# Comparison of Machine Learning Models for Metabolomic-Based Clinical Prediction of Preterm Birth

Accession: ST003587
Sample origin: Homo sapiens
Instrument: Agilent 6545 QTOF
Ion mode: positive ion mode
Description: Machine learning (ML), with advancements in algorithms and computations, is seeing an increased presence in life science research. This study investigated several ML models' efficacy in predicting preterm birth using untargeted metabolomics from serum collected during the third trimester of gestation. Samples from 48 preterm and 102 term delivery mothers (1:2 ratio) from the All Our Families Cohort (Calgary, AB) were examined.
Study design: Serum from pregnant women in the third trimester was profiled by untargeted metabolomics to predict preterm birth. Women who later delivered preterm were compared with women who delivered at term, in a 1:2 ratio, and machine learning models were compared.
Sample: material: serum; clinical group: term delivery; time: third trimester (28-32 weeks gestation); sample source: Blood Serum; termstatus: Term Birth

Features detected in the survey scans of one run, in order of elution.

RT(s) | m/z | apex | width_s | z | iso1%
270 | 407.224 | 2.2e3 | 4 | - | -
270 | 223.154 | 1.5e3 | 3 | - | -
270 | 258.131 | 1.4e3 | 7 | - | -
270 | 185.128 | 1.0e3 | 3 | - | -
270 | 553.308 | 1.1e3 | 13 | - | -
270 | 301.151 | 8.2e2 | 5 | - | -
270 | 254.136 | 7.6e2 | 3 | - | -
270 | 289.155 | 6.1e2 | 2 | - | -
270 | 290.185 | 5.8e2 | 3 | - | -
270 | 344.194 | 8.1e2 | 4 | - | -
271 | 120.081 | 3.8e3 | 3 | - | -
271 | 175.073 | 3.8e3 | 3 | 1 | 11
271 | 153.091 | 8.4e2 | 12 | - | -
271 | 552.806 | 1.6e3 | 10 | 1 | 28
271 | 194.115 | 9.6e2 | 4 | - | -
271 | 260.154 | 1.9e3 | 10 | - | -
271 | 511.287 | 1.1e3 | 13 | - | -
271 | 749.418 | 8.8e2 | 6 | - | -
272 | 197.115 | 3.6e3 | 4 | 1 | 10
272 | 566.330 | 3.3e3 | 10 | - | -
272 | 561.811 | 1.1e3 | 12 | 2 | 74
272 | 186.112 | 6.8e2 | 3 | - | -
272 | 191.029 | 1.4e3 | 3 | - | -
272 | 731.408 | 6.4e2 | 11 | - | -
272 | 129.091 | 1.4e3 | 5 | - | -
272 | 124.990 | 7.9e2 | 3 | - | -
272 | 541.815 | 7.0e2 | 11 | - | -
273 | 608.340 | 1.8e3 | 16 | - | -
273 | 530.824 | 9.6e2 | 12 | 2 | 71
273 | 123.043 | 8.3e2 | 3 | - | -
273 | 166.086 | 1.6e3 | 4 | - | -
273 | 617.345 | 1.3e3 | 6 | 2 | 57
273 | 289.159 | 6.7e2 | 3 | - | -
273 | 639.357 | 6.4e2 | 10 | 2 | 63
273 | 959.555 | 9.2e2 | 23 | 1 | 65
273 | 324.143 | 7.1e2 | 6 | - | -
273 | 616.343 | 6.7e2 | 15 | - | -
274 | 269.098 | 2.3e3 | 3 | - | -
274 | 985.570 | 1.8e3 | 14 | 1 | 59
274 | 248.125 | 1.2e3 | 3 | - | -
274 | 188.127 | 6.5e2 | 4 | - | -
274 | 142.122 | 6.3e2 | 4 | - | -
274 | 230.138 | 6.1e2 | 6 | - | -
274 | 386.204 | 2.5e3 | 4 | 1 | 19
274 | 253.140 | 2.0e3 | 5 | - | -
274 | 170.118 | 1.3e3 | 4 | - | -
274 | 111.080 | 1.0e3 | 6 | - | -
274 | 180.102 | 7.7e2 | 4 | - | -
274 | 313.664 | 6.7e2 | 4 | - | -
274 | 588.373 | 2.5e3 | 4 | 1 | 25
274 | 608.841 | 9.4e2 | 8 | 2 | 73
274 | 213.073 | 8.1e2 | 7 | - | -
274 | 224.127 | 7.2e2 | 3 | - | -
275 | 195.099 | 4.5e3 | 4 | - | -
275 | 567.328 | 1.1e3 | 11 | - | -
275 | 586.358 | 8.1e2 | 13 | 2 | 70
275 | 257.135 | 1.4e3 | 13 | - | -
275 | 358.209 | 1.4e3 | 4 | 1 | 20
275 | 294.690 | 9.8e2 | 5 | 2 | 55
275 | 347.166 | 2.0e3 | 7 | 1 | 18
275 | 323.122 | 1.0e3 | 4 | - | -
275 | 196.096 | 9.4e2 | 3 | - | -
275 | 283.163 | 8.2e2 | 7 | - | -
275 | 121.101 | 6.3e2 | 6 | - | -
276 | 929.545 | 3.6e3 | 12 | 1 | 42
276 | 206.079 | 6.8e2 | 5 | - | -
276 | 525.287 | 4.5e3 | 3 | 1 | 22
276 | 123.081 | 2.5e3 | 5 | - | -
276 | 119.084 | 9.9e2 | 3 | - | -
276 | 220.133 | 6.7e2 | 4 | - | -
276 | 237.160 | 2.2e3 | 3 | 1 | 18
276 | 199.132 | 1.7e3 | 4 | - | -
277 | 402.235 | 1.4e3 | 5 | 1 | 24
277 | 389.203 | 8.5e2 | 3 | - | -
277 | 481.275 | 6.2e2 | 7 | - | -
277 | 143.060 | 8.9e2 | 3 | - | -
277 | 106.991 | 6.6e2 | 4 | - | -
277 | 193.080 | 2.6e3 | 5 | - | -
277 | 138.063 | 1.9e3 | 5 | - | -
277 | 83.531 | 6.6e2 | 4 | - | -
278 | 104.044 | 4.1e3 | 4 | - | -
278 | 251.146 | 2.6e3 | 2 | 2 | 20
278 | 337.211 | 2.3e3 | 4 | 1 | 19
278 | 265.104 | 1.9e3 | 4 | - | -
278 | 97.065 | 1.4e3 | 19 | - | -
278 | 245.086 | 1.4e3 | 5 | - | -
278 | 58.065 | 3.5e3 | 4 | - | -
278 | 118.051 | 1.4e3 | 4 | - | -
278 | 211.143 | 7.6e2 | 2 | - | -
278 | 114.092 | 6.8e2 | 5 | - | -
278 | 249.109 | 2.8e3 | 7 | 1 | 15
278 | 252.159 | 7.7e2 | 3 | - | -
278 | 641.892 | 6.5e2 | 14 | 2 | 87
279 | 139.075 | 1.9e3 | 4 | - | -
279 | 451.249 | 1.2e3 | 4 | - | -
279 | 135.081 | 9.7e2 | 7 | - | -
279 | 221.078 | 1.7e3 | 6 | - | -
279 | 203.044 | 1.1e3 | 4 | - | -
279 | 234.123 | 1.7e3 | 4 | 1 | 23
279 | 469.277 | 8.2e2 | 7 | 1 | 31
279 | 263.125 | 7.3e2 | 4 | - | -
279 | 241.141 | 6.6e2 | 4 | - | -
280 | 192.102 | 2.0e3 | 4 | - | -
280 | 195.099 | 4.5e3 | 5 | 1 | 11
280 | 307.099 | 9.9e2 | 3 | - | -
280 | 199.028 | 7.1e2 | 3 | - | -
280 | 137.096 | 1.1e3 | 5 | - | -
280 | 673.380 | 7.8e2 | 16 | - | -
281 | 183.063 | 3.3e3 | 4 | - | -
281 | 205.044 | 1.3e3 | 3 | - | -
281 | 120.531 | 8.0e2 | 3 | - | -
281 | 233.114 | 3.2e3 | 3 | - | -
281 | 207.099 | 4.8e3 | 4 | 1 | 10
282 | 663.874 | 1.1e3 | 14 | 2 | 93
282 | 672.879 | 1.1e3 | 8 | 1 | 32
282 | 279.119 | 8.0e2 | 9 | - | -
282 | 283.007 | 7.4e2 | 3 | - | -
282 | 149.552 | 6.3e2 | 5 | - | -
282 | 283.151 | 3.7e3 | 5 | 1 | 11
282 | 143.036 | 1.2e3 | 3 | - | -
282 | 213.073 | 1.1e3 | 4 | - | -
282 | 291.080 | 9.9e2 | 4 | - | -
282 | 211.058 | 9.1e2 | 4 | - | -
282 | 472.237 | 8.9e2 | 3 | - | -
282 | 699.440 | 8.0e2 | 8 | 1 | 41
282 | 285.005 | 6.0e2 | 3 | - | -
282 | 163.549 | 2.2e3 | 4 | 2 | 20
282 | 143.117 | 1.9e3 | 3 | - | -
282 | 289.101 | 1.3e3 | 3 | - | -
282 | 244.084 | 8.1e2 | 4 | - | -
282 | 261.156 | 7.9e2 | 3 | - | -
282 | 720.411 | 7.8e2 | 18 | - | -
283 | 169.086 | 2.4e3 | 4 | 1 | 12
283 | 719.408 | 1.6e3 | 17 | 2 | 66
283 | 250.143 | 1.6e3 | 3 | - | -
283 | 257.135 | 1.2e3 | 4 | - | -
283 | 350.224 | 1.0e3 | 13 | 2 | 46
283 | 414.235 | 9.8e2 | 20 | - | -
283 | 162.559 | 6.9e2 | 4 | - | -
283 | 467.263 | 6.3e2 | 4 | - | -
283 | 386.203 | 2.6e3 | 3 | 1 | 19
283 | 728.413 | 1.3e3 | 10 | 2 | 67
283 | 471.736 | 1.3e3 | 3 | - | -
283 | 750.426 | 6.2e2 | 14 | 2 | 75
283 | 531.801 | 6.0e2 | 9 | 2 | 79
283 | 569.313 | 2.9e3 | 3 | 1 | 26
283 | 211.130 | 1.9e3 | 4 | - | -
283 | 736.441 | 1.8e3 | 10 | - | -
283 | 103.054 | 1.6e3 | 3 | - | -
283 | 223.110 | 1.6e3 | 3 | - | -
283 | 452.736 | 1.4e3 | 5 | - | -
283 | 775.946 | 7.6e2 | 12 | - | -
283 | 670.881 | 6.4e2 | 10 | - | -
283 | 679.886 | 5.9e2 | 10 | - | -
284 | 283.114 | 1.4e3 | 6 | - | -
284 | 783.947 | 1.4e3 | 10 | 2 | 83
284 | 219.099 | 1.0e3 | 8 | - | -
284 | 727.410 | 8.0e2 | 9 | 2 | 60
284 | 587.336 | 7.6e2 | 13 | 2 | 69
284 | 265.120 | 1.9e3 | 3 | - | -
284 | 622.355 | 7.1e2 | 23 | - | -
285 | 461.218 | 1.3e3 | 3 | 2 | 59
285 | 733.423 | 6.0e2 | 26 | - | -
285 | 805.961 | 6.0e2 | 12 | 2 | 103
285 | 597.765 | 2.4e3 | 3 | 2 | 52
285 | 921.428 | 1.9e3 | 3 | - | -
285 | 411.495 | 1.4e3 | 4 | 3 | 49
285 | 453.238 | 7.9e2 | 5 | - | -
285 | 323.122 | 7.4e2 | 3 | - | -
285 | 480.191 | 6.5e2 | 4 | 2 | 54
285 | 384.133 | 6.1e2 | 4 | - | -
285 | 216.099 | 6.0e2 | 3 | - | -
285 | 774.943 | 1.4e3 | 9 | 2 | 105
285 | 320.463 | 9.3e2 | 3 | 3 | 54
285 | 616.739 | 9.1e2 | 3 | 2 | 63
285 | 238.143 | 8.9e2 | 4 | - | -
286 | 677.397 | 2.4e3 | 10 | 1 | 44
286 | 608.756 | 1.7e3 | 4 | 2 | 76
286 | 363.478 | 1.2e3 | 4 | - | -
286 | 343.135 | 8.4e2 | 3 | - | -
286 | 323.094 | 7.8e2 | 3 | - | -
286 | 838.479 | 7.3e2 | 15 | - | -
286 | 782.945 | 6.8e2 | 12 | 2 | 91
286 | 383.130 | 4.0e3 | 4 | - | -
286 | 830.477 | 1.6e3 | 11 | 2 | 75
286 | 592.345 | 8.6e2 | 7 | 1 | 51
286 | 536.730 | 8.4e2 | 3 | 2 | 55
286 | 726.415 | 7.9e2 | 13 | 2 | 72
286 | 361.147 | 6.6e2 | 4 | - | -
286 | 253.140 | 3.5e3 | 7 | 1 | 15
286 | 525.739 | 2.5e3 | 3 | 2 | 50
286 | 399.156 | 2.0e3 | 7 | 1 | 16
286 | 839.481 | 1.3e3 | 11 | - | -
286 | 544.712 | 1.1e3 | 3 | 2 | 60
286 | 382.484 | 9.4e2 | 3 | 3 | 60
287 | 735.439 | 4.9e3 | 17 | - | -
287 | 231.099 | 1.3e3 | 7 | - | -
287 | 363.812 | 8.4e2 | 3 | - | -
287 | 495.276 | 6.1e2 | 4 | - | -
287 | 121.088 | 3.2e3 | 3 | - | -
